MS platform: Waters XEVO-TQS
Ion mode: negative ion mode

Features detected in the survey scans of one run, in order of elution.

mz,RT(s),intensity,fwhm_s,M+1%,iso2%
174.453,364,1.5e6,42,-,-
374.829,364,1.3e6,21,-,-
283.030,364,1.0e6,26,-,-
248.652,364,8.3e5,21,-,-
218.371,364,7.6e5,29,-,-
218.755,364,6.5e5,32,-,-
118.689,364,6.5e5,18,-,-
255.438,364,5.4e5,21,-,-
374.445,366,1.7e6,26,-,-
375.021,366,1.6e6,29,-,-
162.801,366,1.3e6,24,-,-
375.277,366,1.1e6,18,-,-
218.819,366,1.0e6,21,-,-
166.578,366,9.4e5,26,-,-
333.027,366,8.3e5,21,-,-
157.167,366,8.0e5,18,-,-
218.627,366,7.6e5,21,-,-
374.957,369,2.8e6,11,-,-
374.893,369,1.7e6,29,-,-
175.349,369,1.4e6,34,-,-
375.213,369,1.2e6,24,-,-
165.170,369,1.0e6,63,-,-
227.014,369,6.5e5,24,-,-
195.004,372,1.9e6,29,-,-
220.740,372,1.7e6,16,-,-
226.758,372,1.2e6,29,-,-
220.932,372,1.1e6,40,-,-
234.440,372,7.8e5,32,-,-
97.113,372,7.7e5,26,-,-
252.493,372,4.4e5,21,-,-
237.577,372,4.0e5,26,-,-
95.320,374,1.5e6,50,-,-
238.345,374,6.3e5,34,-,-
166.962,377,2.1e6,11,-,-
374.637,377,1.9e6,13,-,-
237.961,377,1.5e6,13,-,-
252.685,377,6.7e5,21,-,-
194.748,379,2.1e6,16,-,-
194.427,379,1.4e6,26,-,-
238.985,379,1.4e6,34,-,-
